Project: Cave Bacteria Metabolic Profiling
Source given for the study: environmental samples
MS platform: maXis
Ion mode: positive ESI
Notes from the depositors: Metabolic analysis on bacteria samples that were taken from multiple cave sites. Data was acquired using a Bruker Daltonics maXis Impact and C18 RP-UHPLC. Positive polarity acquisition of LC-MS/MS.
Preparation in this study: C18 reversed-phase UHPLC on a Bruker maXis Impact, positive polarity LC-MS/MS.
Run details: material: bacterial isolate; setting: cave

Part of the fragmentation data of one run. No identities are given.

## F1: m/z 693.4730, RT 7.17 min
693.473 | 100; 549.486 | 14;
550.483 | 6; 239.237 | 5;
551.497 | 5; 301.138 | 4;
95.084 | 4; 237.219 | 3;
413.257 | 3; 344.219 | 3;
437.255 | 3; 83.053 | 3;
313.276 | 3; 358.950 | 3;
604.097 | 3; 185.116 | 2;
272.183 | 2; 117.017 | 2;
314.278 | 2; 325.217 | 2;
189.118 | 2; 401.124 | 2;
185.882 | 2; 622.033 | 2;
159.044 | 2; 159.112 | 2;
327.220 | 2; 414.191 | 2

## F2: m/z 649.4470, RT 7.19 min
649.448 | 100; 327.229 | 2;
535.789 | 2; 242.973 | 2;
277.213 | 2; 184.022 | 2;
485.081 | 2; 347.222 | 2;
460.299 | 2; 334.052 | 2;
278.128 | 2; 366.224 | 2;
401.861 | 2; 287.235 | 1;
167.082 | 1; 370.193 | 1;
227.105 | 1; 351.122 | 1;
379.194 | 1; 193.100 | 1;
314.281 | 1; 341.252 | 1;
348.902 | 1; 127.086 | 1;
359.157 | 1; 343.318 | 1;
361.235 | 1; 569.268 | 1

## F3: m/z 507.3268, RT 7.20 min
507.327 | 100; 155.068 | 5;
421.216 | 5; 214.122 | 3;
327.229 | 3; 109.104 | 3;
301.139 | 3; 381.193 | 2;
142.062 | 2; 422.233 | 2;
253.144 | 2; 100.079 | 2;
505.307 | 2; 102.060 | 2;
172.070 | 2; 213.114 | 2;
135.043 | 2; 261.135 | 2;
213.166 | 2; 309.172 | 2;
88.018 | 1; 317.210 | 1;
135.077 | 1; 398.199 | 1;
119.088 | 1; 300.685 | 1;
210.152 | 1; 239.876 | 1

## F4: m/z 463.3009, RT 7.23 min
463.301 | 100; 337.160 | 5;
377.195 | 4; 136.909 | 3;
215.088 | 3; 269.147 | 3;
460.258 | 3; 128.044 | 3;
141.018 | 2; 156.074 | 2;
261.103 | 2; 186.110 | 2;
100.073 | 2; 127.037 | 2;
121.065 | 2; 155.066 | 2;
133.069 | 2; 168.040 | 2;
195.142 | 2; 325.256 | 2;
121.016 | 2; 323.251 | 2;
379.171 | 2; 461.368 | 2;
118.086 | 2; 156.055 | 2;
197.129 | 2; 147.113 | 2

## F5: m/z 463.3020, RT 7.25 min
463.300 | 100; 170.087 | 11;
345.250 | 10; 142.062 | 7;
323.256 | 6; 337.154 | 6;
205.095 | 6; 378.873 | 6;
232.984 | 6; 129.099 | 5;
159.115 | 5; 182.921 | 5;
179.094 | 5; 199.094 | 5;
128.049 | 5; 124.955 | 5;
144.099 | 5; 285.130 | 5;
195.125 | 5; 225.231 | 5;
272.147 | 5; 352.222 | 5;
127.036 | 4; 135.971 | 4;
305.176 | 4; 166.061 | 4;
186.110 | 4; 249.156 | 4

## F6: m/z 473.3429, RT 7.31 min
473.344 | 100; 236.163 | 10;
393.113 | 9; 173.127 | 9;
159.120 | 8; 414.254 | 8;
155.111 | 7; 280.156 | 7;
416.269 | 7; 141.111 | 6;
234.147 | 6; 119.086 | 6;
99.082 | 6; 163.071 | 6;
323.257 | 6; 109.099 | 6;
146.909 | 6; 166.013 | 6;
195.027 | 6; 246.047 | 6;
93.074 | 6; 131.090 | 6;
379.237 | 6; 220.037 | 6;
115.079 | 6; 341.226 | 6;
240.122 | 6; 302.133 | 6

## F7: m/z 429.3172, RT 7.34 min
429.317 | 100; 324.324 | 26;
192.142 | 15; 270.105 | 13;
129.038 | 12; 254.170 | 12;
208.129 | 12; 365.339 | 11;
165.055 | 11; 427.373 | 11;
255.144 | 11; 120.073 | 11;
219.080 | 11; 158.967 | 10;
186.971 | 10; 231.100 | 10;
86.102 | 10; 173.129 | 10;
315.237 | 10; 205.097 | 10;
325.338 | 10; 150.121 | 10;
190.137 | 10; 261.135 | 10;
105.035 | 10; 259.164 | 10;
123.081 | 9; 139.071 | 9

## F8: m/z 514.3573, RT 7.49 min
389.248 | 100; 331.209 | 68;
447.293 | 64; 505.335 | 51;
175.130 | 40; 327.232 | 39;
313.196 | 33; 448.294 | 29;
117.091 | 25; 255.155 | 23;
371.240 | 22; 283.263 | 20;
309.228 | 19; 233.171 | 19;
328.231 | 18; 506.348 | 16;
256.268 | 16; 87.044 | 16;
503.306 | 15; 390.253 | 15;
101.058 | 14; 192.912 | 14;
115.075 | 14; 445.259 | 14;
233.054 | 14; 321.185 | 14;
133.075 | 13; 389.302 | 13

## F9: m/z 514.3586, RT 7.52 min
447.293 | 100; 389.251 | 88;
117.092 | 68; 313.200 | 51;
448.293 | 46; 371.233 | 43;
390.254 | 42; 505.337 | 38;
331.215 | 33; 429.279 | 31;
233.177 | 30; 118.090 | 30;
301.130 | 29; 503.317 | 29;
273.165 | 26; 445.273 | 25;
506.342 | 25; 256.260 | 25;
449.298 | 23; 512.506 | 22;
210.055 | 21; 81.073 | 20;
154.063 | 20; 272.013 | 19;
487.321 | 19; 504.318 | 19;
165.088 | 18; 325.143 | 18

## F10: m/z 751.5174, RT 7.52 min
751.517 | 100; 327.229 | 6;
177.112 | 6; 470.336 | 6;
133.082 | 5; 291.228 | 5;
313.257 | 4; 417.219 | 4;
134.090 | 4; 109.105 | 4;
301.116 | 4; 452.253 | 4;
147.116 | 4; 616.965 | 4;
635.088 | 4; 162.069 | 4;
327.293 | 4; 352.162 | 4;
361.277 | 4; 368.224 | 4;
281.306 | 4; 395.357 | 4;
403.285 | 4; 116.094 | 4;
127.041 | 4; 179.180 | 3;
281.190 | 3; 433.228 | 3

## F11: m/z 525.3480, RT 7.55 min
525.349 | 100; 327.228 | 12;
384.220 | 10; 117.086 | 10;
334.213 | 10; 447.288 | 9;
149.015 | 8; 365.182 | 8;
467.853 | 8; 245.786 | 8;
251.131 | 8; 312.192 | 7;
328.197 | 7; 462.286 | 7;
259.112 | 7; 255.157 | 7;
362.881 | 7; 223.156 | 7;
249.150 | 7; 344.118 | 7;
354.067 | 7; 133.064 | 7;
153.090 | 7; 293.113 | 7;
437.263 | 7; 289.121 | 7;
448.082 | 7; 335.197 | 7

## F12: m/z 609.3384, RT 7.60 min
609.339 | 100; 321.239 | 14;
293.206 | 12; 327.231 | 11;
328.232 | 10; 290.212 | 10;
291.230 | 8; 355.224 | 8;
277.214 | 6; 607.367 | 6;
301.142 | 6; 404.276 | 6;
327.278 | 5; 95.050 | 5;
127.977 | 5; 135.121 | 5;
180.080 | 5; 226.127 | 5;
164.926 | 5; 308.952 | 5;
310.203 | 5; 351.160 | 5;
187.128 | 5; 184.099 | 5;
547.201 | 5; 607.319 | 5;
335.263 | 4; 149.129 | 4

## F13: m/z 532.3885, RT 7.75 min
87.046 | 100; 99.081 | 93;
117.092 | 78; 175.134 | 59;
108.084 | 47; 115.075 | 46;
88.048 | 46; 341.259 | 33;
247.204 | 31; 157.125 | 30;
388.244 | 29; 472.298 | 29;
79.068 | 28; 251.180 | 25;
97.064 | 24; 233.174 | 24;
159.142 | 24; 171.120 | 24;
83.090 | 24; 444.274 | 23;
187.109 | 23; 205.123 | 23;
241.053 | 23; 81.067 | 22;
100.087 | 22; 274.099 | 22;
176.137 | 22; 167.108 | 21

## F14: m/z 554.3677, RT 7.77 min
554.370 | 100; 447.290 | 10;
505.339 | 7; 331.206 | 7;
262.145 | 6; 313.200 | 5;
234.147 | 5; 389.250 | 5;
150.095 | 5; 117.091 | 4;
449.299 | 4; 255.157 | 4;
273.169 | 4; 290.135 | 4;
371.232 | 4; 232.136 | 4;
233.177 | 3; 174.128 | 3;
134.086 | 3; 280.154 | 3;
261.171 | 3; 176.144 | 3;
270.112 | 3; 506.335 | 3;
178.173 | 3; 431.290 | 3;
189.059 | 3; 334.210 | 3

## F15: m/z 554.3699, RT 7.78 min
554.371 | 100; 447.292 | 8;
327.231 | 8; 308.152 | 5;
217.130 | 4; 244.132 | 4;
309.146 | 4; 389.251 | 4;
331.205 | 4; 440.228 | 4;
151.158 | 3; 506.333 | 3;
117.091 | 3; 313.199 | 3;
551.352 | 3; 280.149 | 3;
226.165 | 3; 429.277 | 3;
552.346 | 3; 235.145 | 3;
181.028 | 3; 190.159 | 2;
133.066 | 2; 278.142 | 2;
545.364 | 2; 482.319 | 2;
354.340 | 2; 99.082 | 2

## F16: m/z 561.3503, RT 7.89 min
501.329 | 100; 367.220 | 54;
561.356 | 51; 479.349 | 40;
502.325 | 39; 283.170 | 28;
325.210 | 27; 368.216 | 22;
503.317 | 22; 345.208 | 20;
389.204 | 20; 187.078 | 19;
225.147 | 18; 279.172 | 18;
224.133 | 17; 480.356 | 17;
108.088 | 16; 278.203 | 15;
252.168 | 15; 203.093 | 15;
223.144 | 15; 252.123 | 15;
117.095 | 14; 307.199 | 14;
480.397 | 14; 397.177 | 14;
165.082 | 14; 181.159 | 14

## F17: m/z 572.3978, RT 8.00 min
389.248 | 100; 447.291 | 59;
313.196 | 47; 117.092 | 40;
505.332 | 36; 563.375 | 34;
340.212 | 31; 331.207 | 28;
175.132 | 27; 390.253 | 25;
448.295 | 22; 371.236 | 18;
561.350 | 17; 570.388 | 16;
284.163 | 15; 233.171 | 15;
387.234 | 15; 157.125 | 15;
512.349 | 15; 506.339 | 14;
255.154 | 14; 314.199 | 13;
400.235 | 13; 137.061 | 13;
309.226 | 13; 341.213 | 12;
372.249 | 12; 294.208 | 11

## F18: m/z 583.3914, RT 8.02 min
583.391 | 100; 133.086 | 19;
371.227 | 13; 177.111 | 12;
89.061 | 10; 389.248 | 7;
447.293 | 7; 558.008 | 7;
313.197 | 4; 211.094 | 3;
331.209 | 3; 563.372 | 3;
90.067 | 3; 327.202 | 3;
329.241 | 3; 372.240 | 3;
256.264 | 3; 314.202 | 2;
506.350 | 2; 299.202 | 2;
328.223 | 2; 564.390 | 2;
570.554 | 2; 284.191 | 2;
387.232 | 2; 186.132 | 2;
561.366 | 2; 101.102 | 2

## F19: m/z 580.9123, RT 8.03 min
371.228 | 100; 211.096 | 100;
389.246 | 96; 447.289 | 94;
117.089 | 83; 505.333 | 79;
313.195 | 74; 331.206 | 72;
563.372 | 67; 336.177 | 58;
175.131 | 57; 175.106 | 57;
133.083 | 50; 506.337 | 42;
233.179 | 42; 579.314 | 42;
327.230 | 41; 314.204 | 41;
565.390 | 39; 293.193 | 38;
244.162 | 36; 448.297 | 36;
561.372 | 36; 579.349 | 36;
488.322 | 35; 233.145 | 34;
81.030 | 34; 157.103 | 34

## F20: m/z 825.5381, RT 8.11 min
497.277 | 100; 351.250 | 44;
498.281 | 31; 519.262 | 13;
499.282 | 10; 352.248 | 9;
441.213 | 8; 353.261 | 5;
305.243 | 4; 349.268 | 4;
520.260 | 4; 356.304 | 3;
306.243 | 3

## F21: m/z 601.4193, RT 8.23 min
389.248 | 100; 505.333 | 80;
447.294 | 66; 117.091 | 54;
563.374 | 48; 503.310 | 43;
506.339 | 42; 233.176 | 38;
323.186 | 37; 313.195 | 34;
267.123 | 32; 301.140 | 29;
448.291 | 29; 108.089 | 26;
331.209 | 26; 445.274 | 25;
99.078 | 24; 390.258 | 22;
175.131 | 21; 371.238 | 21;
215.160 | 20; 147.080 | 18;
332.202 | 18; 238.077 | 17;
321.241 | 17; 327.232 | 15;
378.208 | 15; 599.450 | 15

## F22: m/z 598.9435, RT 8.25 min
447.290 | 100; 267.122 | 89;
389.247 | 87; 323.183 | 79;
505.332 | 63; 175.132 | 56;
163.112 | 51; 563.375 | 42;
108.084 | 30; 149.059 | 29;
331.205 | 29; 527.294 | 29;
157.122 | 28; 161.082 | 28;
313.200 | 28; 415.172 | 28;
219.170 | 26; 312.146 | 25;
233.177 | 25; 371.240 | 24;
99.079 | 22; 445.277 | 21;
115.074 | 20; 268.129 | 18;
117.090 | 18; 107.048 | 17;
159.079 | 16; 471.233 | 16

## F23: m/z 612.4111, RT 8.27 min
612.412 | 100; 447.290 | 9;
389.252 | 8; 505.330 | 7;
331.205 | 5; 117.091 | 4;
233.173 | 4; 327.234 | 4;
313.198 | 4; 503.319 | 3;
329.188 | 3; 371.242 | 3;
255.147 | 3; 563.372 | 3;
102.072 | 2; 429.282 | 2;
448.293 | 2; 305.242 | 2;
184.103 | 2; 610.352 | 2;
97.062 | 2; 582.692 | 2;
379.214 | 2; 325.231 | 2;
605.963 | 2; 607.340 | 2;
277.221 | 2; 388.737 | 2

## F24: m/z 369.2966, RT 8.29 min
369.294 | 100; 327.230 | 16;
216.136 | 9; 303.809 | 9;
267.235 | 9; 91.052 | 8;
166.110 | 8; 119.083 | 8;
193.160 | 8; 147.119 | 8;
183.186 | 8; 183.115 | 7;
329.247 | 7; 149.025 | 7;
199.145 | 7; 217.984 | 7;
107.084 | 7; 145.105 | 7;
168.145 | 7; 171.135 | 7;
327.272 | 7; 227.177 | 7;
238.069 | 7; 241.155 | 7;
125.099 | 7; 166.151 | 7;
159.112 | 7; 223.079 | 6

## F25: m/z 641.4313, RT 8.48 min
641.432 | 100; 447.293 | 12;
505.330 | 9; 389.250 | 8;
506.337 | 7; 175.133 | 6;
563.369 | 5; 117.093 | 5;
621.424 | 4; 331.207 | 4;
215.146 | 4; 445.263 | 3;
133.091 | 3; 100.121 | 3;
255.158 | 3; 337.098 | 3;
507.334 | 3; 594.357 | 3;
622.423 | 2; 291.210 | 2;
390.254 | 2; 448.284 | 2;
171.016 | 2; 446.304 | 2;
387.216 | 2; 175.103 | 2;
314.213 | 2; 159.102 | 2

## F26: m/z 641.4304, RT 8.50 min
641.431 | 100; 389.248 | 11;
447.294 | 6; 506.334 | 6;
505.334 | 6; 504.322 | 5;
563.372 | 4; 313.199 | 4;
621.412 | 4; 448.289 | 4;
331.209 | 3; 175.130 | 3;
233.172 | 3; 333.272 | 3;
562.412 | 2; 314.192 | 2;
371.238 | 2; 630.094 | 2;
82.073 | 2; 357.207 | 2;
390.248 | 2; 335.251 | 2;
564.373 | 2; 118.101 | 2;
337.100 | 2; 622.411 | 2;
273.206 | 2; 487.311 | 2

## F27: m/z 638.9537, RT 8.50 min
447.289 | 100; 505.333 | 90;
389.250 | 66; 371.240 | 61;
117.089 | 52; 175.131 | 49;
331.211 | 48; 186.125 | 45;
327.231 | 38; 255.157 | 38;
506.343 | 34; 99.082 | 34;
563.375 | 33; 332.204 | 31;
564.388 | 31; 636.403 | 30;
328.232 | 29; 329.195 | 29;
312.211 | 29; 176.131 | 28;
390.250 | 27; 448.295 | 26;
243.066 | 25; 387.226 | 24;
87.049 | 23; 621.430 | 22;
279.193 | 22; 464.269 | 20

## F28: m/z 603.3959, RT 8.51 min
603.397 | 100; 543.376 | 20;
409.266 | 19; 325.211 | 17;
361.205 | 17; 491.275 | 16;
279.207 | 14; 223.142 | 13;
521.388 | 12; 221.081 | 11;
389.206 | 9; 390.187 | 8;
492.270 | 8; 410.274 | 8;
431.250 | 7; 411.270 | 7;
362.199 | 7; 327.227 | 7;
159.098 | 7; 193.087 | 6;
500.371 | 6; 348.215 | 6;
301.183 | 6; 392.323 | 5;
545.385 | 5; 280.870 | 5;
387.259 | 5; 321.231 | 5

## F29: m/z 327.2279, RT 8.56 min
327.228 | 100; 95.088 | 21;
283.213 | 13; 248.247 | 12;
208.209 | 12; 325.203 | 12;
83.091 | 11; 107.092 | 11;
159.127 | 10; 161.142 | 10;
180.176 | 10; 149.027 | 9;
176.994 | 9; 181.122 | 9;
222.242 | 9; 225.162 | 9;
269.237 | 9; 241.118 | 9;
116.105 | 8; 142.128 | 8;
123.104 | 8; 151.070 | 8;
131.106 | 8; 126.129 | 8;
217.201 | 8; 109.099 | 8;
119.086 | 8; 89.056 | 8

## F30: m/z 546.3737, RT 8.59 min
546.373 | 100; 434.249 | 41;
225.075 | 13; 435.246 | 11;
322.128 | 10; 489.311 | 8;
276.160 | 7; 207.063 | 5;
377.193 | 5; 179.068 | 4;
416.236 | 3; 151.077 | 3;
437.215 | 3; 323.123 | 3;
258.153 | 3; 506.293 | 3;
161.058 | 3; 226.074 | 3;
507.328 | 2; 189.061 | 2;
436.255 | 2; 544.344 | 2;
149.102 | 2; 208.070 | 2;
105.068 | 2; 116.075 | 2;
378.218 | 2; 265.133 | 2

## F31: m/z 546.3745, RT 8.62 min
546.374 | 100; 434.249 | 29;
322.123 | 7; 207.066 | 5;
225.077 | 5; 435.254 | 5;
437.212 | 5; 217.127 | 5;
276.158 | 5; 377.192 | 4;
320.109 | 3; 489.318 | 3;
304.109 | 3; 378.224 | 3;
107.084 | 3; 189.052 | 3;
544.362 | 3; 258.145 | 2;
226.075 | 2; 208.065 | 2;
161.060 | 2; 188.137 | 2;
336.169 | 2; 179.071 | 2;
197.074 | 2; 227.091 | 2;
150.058 | 2; 432.231 | 2

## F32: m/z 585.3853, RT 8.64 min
421.254 | 100; 585.383 | 43;
558.015 | 26; 289.189 | 21;
422.257 | 20; 293.171 | 18;
317.189 | 18; 301.147 | 14;
335.192 | 12; 235.131 | 12;
189.116 | 11; 525.359 | 10;
261.122 | 10; 234.147 | 9;
263.124 | 9; 205.171 | 9;
475.986 | 9; 237.114 | 8;
361.239 | 8; 335.234 | 8;
264.131 | 7; 473.263 | 7;
85.029 | 7; 244.168 | 7;
559.018 | 7; 413.978 | 7;
80.056 | 7; 336.969 | 7

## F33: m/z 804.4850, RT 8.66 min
804.483 | 100; 744.468 | 24;
745.466 | 11; 802.466 | 10;
572.326 | 9; 306.177 | 9;
360.185 | 9; 632.334 | 7;
133.089 | 7; 108.088 | 7;
173.136 | 6; 563.495 | 6;
352.189 | 6; 512.293 | 6;
748.460 | 5; 95.086 | 5;
505.306 | 5; 422.227 | 5;
742.438 | 5; 801.492 | 5;
111.055 | 5; 572.391 | 5;
177.113 | 4; 746.469 | 4;
117.091 | 4; 460.193 | 4;
499.308 | 4; 482.450 | 4

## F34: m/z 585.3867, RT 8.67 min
421.255 | 100; 558.020 | 63;
422.258 | 57; 585.384 | 29;
317.184 | 22; 205.171 | 14;
171.062 | 12; 335.199 | 11;
190.125 | 10; 525.363 | 8;
206.177 | 8; 235.134 | 7;
413.978 | 7; 413.235 | 7;
475.997 | 7; 153.053 | 7;
278.140 | 7; 281.139 | 7;
289.200 | 7; 559.019 | 6;
583.369 | 6; 301.145 | 6;
526.378 | 6; 249.105 | 6;
207.116 | 6; 302.208 | 6;
361.236 | 6; 224.141 | 6

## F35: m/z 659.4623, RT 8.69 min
117.091 | 100; 447.295 | 82;
505.330 | 70; 389.249 | 60;
563.372 | 47; 390.251 | 33;
255.160 | 33; 313.195 | 33;
233.171 | 32; 175.134 | 29;
448.299 | 29; 621.418 | 24;
622.431 | 23; 331.211 | 23;
176.139 | 22; 162.908 | 21;
291.213 | 20; 556.404 | 20;
603.417 | 19; 327.227 | 18;
351.245 | 18; 564.371 | 18;
371.242 | 17; 115.074 | 17;
495.405 | 16; 619.403 | 16;
287.246 | 16; 429.293 | 15

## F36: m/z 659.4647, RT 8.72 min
389.250 | 100; 447.295 | 100;
505.332 | 77; 563.381 | 62;
175.134 | 40; 564.376 | 35;
621.422 | 35; 506.335 | 34;
331.208 | 31; 554.391 | 28;
255.159 | 28; 448.293 | 25;
108.087 | 24; 390.240 | 23;
117.090 | 23; 233.179 | 21;
157.119 | 21; 620.402 | 20;
622.420 | 19; 445.276 | 18;
619.400 | 18; 291.217 | 17;
176.137 | 17; 371.238 | 17;
503.315 | 17; 197.113 | 16;
313.200 | 16; 406.342 | 16

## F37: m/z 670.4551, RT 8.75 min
670.456 | 100; 447.294 | 8;
505.331 | 7; 435.289 | 7;
389.251 | 7; 563.386 | 6;
622.024 | 6; 117.091 | 6;
361.207 | 6; 332.189 | 5;
390.252 | 4; 315.205 | 4;
255.155 | 4; 343.199 | 4;
211.146 | 4; 176.103 | 4;
308.152 | 4; 436.297 | 3;
667.413 | 3; 306.169 | 3;
391.255 | 3; 621.403 | 3;
607.441 | 3; 421.256 | 3;
299.206 | 3; 261.165 | 3;
260.166 | 3; 608.446 | 3

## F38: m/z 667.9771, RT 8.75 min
622.029 | 100; 447.290 | 45;
563.376 | 39; 505.332 | 34;
607.426 | 28; 390.260 | 23;
175.135 | 22; 621.417 | 21;
343.205 | 21; 108.086 | 19;
313.200 | 19; 666.440 | 19;
389.250 | 18; 506.335 | 17;
421.260 | 16; 623.027 | 16;
271.230 | 15; 609.423 | 15;
331.212 | 15; 608.436 | 14;
260.168 | 14; 118.093 | 14;
273.176 | 13; 445.281 | 13;
244.170 | 13; 361.212 | 13;
558.048 | 12; 641.307 | 12

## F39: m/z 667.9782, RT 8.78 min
622.026 | 100; 447.297 | 35;
505.332 | 32; 313.199 | 28;
389.250 | 27; 607.427 | 25;
623.033 | 24; 157.101 | 20;
333.217 | 20; 495.308 | 20;
186.130 | 19; 331.213 | 18;
305.219 | 18; 249.165 | 17;
435.285 | 17; 343.200 | 16;
563.372 | 16; 437.288 | 16;
324.183 | 16; 666.444 | 16;
117.092 | 15; 608.441 | 15;
175.130 | 15; 429.271 | 15;
157.124 | 15; 506.332 | 15;
260.163 | 14; 371.247 | 13

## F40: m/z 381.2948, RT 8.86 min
338.344 | 100; 254.151 | 85;
147.112 | 78; 214.252 | 77;
125.968 | 76; 296.328 | 66;
326.108 | 64; 149.098 | 62;
184.028 | 60; 94.074 | 59;
135.115 | 57; 149.133 | 57;
184.209 | 53; 201.129 | 53;
333.186 | 53; 339.363 | 53;
159.077 | 53; 207.221 | 53;
281.087 | 53; 157.104 | 52;
180.181 | 52; 133.103 | 51;
203.016 | 49; 82.055 | 47;
97.098 | 47; 119.083 | 47;
258.233 | 47; 129.068 | 46

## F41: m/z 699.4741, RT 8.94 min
699.474 | 100; 563.376 | 10;
447.296 | 10; 505.338 | 9;
563.506 | 9; 389.253 | 8;
175.133 | 8; 334.163 | 7;
157.125 | 6; 352.168 | 6;
291.225 | 6; 679.458 | 6;
622.419 | 5; 117.089 | 5;
255.162 | 5; 320.154 | 5;
390.253 | 5; 468.296 | 4;
215.141 | 4; 564.388 | 4;
506.326 | 4; 317.132 | 4;
115.078 | 4; 680.454 | 4;
327.235 | 3; 643.465 | 3;
177.152 | 3; 311.172 | 3

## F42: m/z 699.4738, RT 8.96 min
699.474 | 100; 563.372 | 10;
447.290 | 7; 390.245 | 5;
505.337 | 5; 331.207 | 5;
448.295 | 5; 117.094 | 4;
371.245 | 4; 621.416 | 4;
564.380 | 4; 506.339 | 4;
679.453 | 4; 313.193 | 4;
387.235 | 4; 389.250 | 4;
334.162 | 3; 468.291 | 3;
93.072 | 3; 429.277 | 3;
176.164 | 3; 155.022 | 3;
234.182 | 3; 175.133 | 3;
366.232 | 3; 638.453 | 3;
80.052 | 3; 691.787 | 3

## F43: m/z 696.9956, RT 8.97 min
389.247 | 100; 621.415 | 90;
447.291 | 81; 117.091 | 58;
505.333 | 50; 448.290 | 40;
313.198 | 37; 563.371 | 36;
175.130 | 32; 157.120 | 29;
506.341 | 28; 233.171 | 28;
622.421 | 27; 552.500 | 24;
679.458 | 24; 445.278 | 22;
387.242 | 22; 482.312 | 21;
566.363 | 21; 329.196 | 21;
507.336 | 21; 331.204 | 20;
603.409 | 20; 506.407 | 19;
108.084 | 19; 676.037 | 19;
553.513 | 18; 237.223 | 18

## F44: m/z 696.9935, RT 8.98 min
389.249 | 100; 117.091 | 68;
447.292 | 66; 505.329 | 63;
552.511 | 59; 233.173 | 52;
313.205 | 50; 175.133 | 46;
563.375 | 43; 622.461 | 42;
215.142 | 40; 621.423 | 39;
327.223 | 36; 118.093 | 33;
468.283 | 33; 564.376 | 31;
295.172 | 30; 291.166 | 28;
371.237 | 28; 487.322 | 27;
509.449 | 26; 391.253 | 26;
105.055 | 25; 448.298 | 24;
233.117 | 24; 157.098 | 22;
503.318 | 22; 142.090 | 22

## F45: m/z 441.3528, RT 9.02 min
441.352 | 100; 270.248 | 18;
328.195 | 10; 98.987 | 10;
438.499 | 10; 149.136 | 9;
435.109 | 8; 123.111 | 8;
327.196 | 8; 351.185 | 8;
172.112 | 8; 133.068 | 7;
97.103 | 7; 166.095 | 7;
339.166 | 6; 125.019 | 6;
183.150 | 6; 260.227 | 6;
439.501 | 6; 247.199 | 6;
343.182 | 6; 269.201 | 5;
332.184 | 5; 370.731 | 5;
423.327 | 5; 193.194 | 5;
229.083 | 5; 217.119 | 5

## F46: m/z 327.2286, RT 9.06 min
327.231 | 100; 175.113 | 20;
93.072 | 15; 97.115 | 14;
129.068 | 13; 89.060 | 13;
325.216 | 13; 133.100 | 11;
198.118 | 11; 230.871 | 11;
253.179 | 11; 227.791 | 11;
121.094 | 10; 162.107 | 10;
189.031 | 10; 171.086 | 10;
285.291 | 10; 161.098 | 10;
182.057 | 10; 188.136 | 10;
88.041 | 9; 177.163 | 9;
258.207 | 9; 271.181 | 9;
137.064 | 9; 137.137 | 9;
172.000 | 9; 131.085 | 9

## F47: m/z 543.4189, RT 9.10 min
543.421 | 100; 370.258 | 35;
156.065 | 24; 174.077 | 24;
258.133 | 22; 482.382 | 20;
240.119 | 17; 110.059 | 15;
483.385 | 14; 541.364 | 12;
301.140 | 11; 198.080 | 11;
240.200 | 10; 139.073 | 10;
184.059 | 10; 212.129 | 8;
325.254 | 8; 185.084 | 7;
131.090 | 7; 237.091 | 7;
353.252 | 6; 269.152 | 6;
151.158 | 6; 175.171 | 6;
483.416 | 6; 106.085 | 6;
231.980 | 6; 238.096 | 6

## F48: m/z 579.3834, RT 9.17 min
579.383 | 100; 577.365 | 62;
467.259 | 27; 465.244 | 25;
353.123 | 13; 449.253 | 11;
301.138 | 11; 355.139 | 10;
279.044 | 9; 302.143 | 9;
434.868 | 8; 149.102 | 7;
121.062 | 7; 297.055 | 7;
219.145 | 7; 254.160 | 6;
326.276 | 6; 459.293 | 6;
129.092 | 6; 162.906 | 6;
193.078 | 6; 219.174 | 6;
263.030 | 6; 117.090 | 6;
142.047 | 6; 249.144 | 6;
202.099 | 6; 270.239 | 6

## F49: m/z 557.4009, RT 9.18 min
195.065 | 100; 221.044 | 94;
169.049 | 92; 241.071 | 83;
223.059 | 67; 151.074 | 48;
239.054 | 44; 197.079 | 43;
149.059 | 39; 167.074 | 39;
193.046 | 37; 242.077 | 33;
179.032 | 33; 169.086 | 27;
123.081 | 26; 170.049 | 26;
179.074 | 25; 141.057 | 25;
147.045 | 21; 125.022 | 21;
155.067 | 20; 240.061 | 19;
167.033 | 18; 177.058 | 18;
213.076 | 18; 177.092 | 17;
224.065 | 17; 297.143 | 16

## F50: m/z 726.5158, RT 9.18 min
389.251 | 100; 120.963 | 77;
313.198 | 64; 447.291 | 62;
551.499 | 54; 117.091 | 52;
679.458 | 51; 234.174 | 49;
175.133 | 49; 506.332 | 49;
233.174 | 47; 99.078 | 45;
589.522 | 43; 563.373 | 42;
505.334 | 40; 311.105 | 40;
176.138 | 37; 293.100 | 37;
275.097 | 36; 552.502 | 36;
300.263 | 35; 585.477 | 35;
351.241 | 35; 371.243 | 34;
115.075 | 34; 177.115 | 31;
622.413 | 31; 503.339 | 30

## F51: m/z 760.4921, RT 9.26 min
760.491 | 100; 758.480 | 13;
700.478 | 12; 701.473 | 11;
588.352 | 9; 648.366 | 8;
362.162 | 7; 336.171 | 7;
702.480 | 7; 184.072 | 5;
704.450 | 5; 416.255 | 5;
757.486 | 5; 323.114 | 5;
699.403 | 4; 386.151 | 4;
591.308 | 4; 651.353 | 4;
308.174 | 4; 546.398 | 4;
363.169 | 4; 319.160 | 4;
589.350 | 4; 344.145 | 4;
285.972 | 3; 646.349 | 3;
389.226 | 3; 169.172 | 3
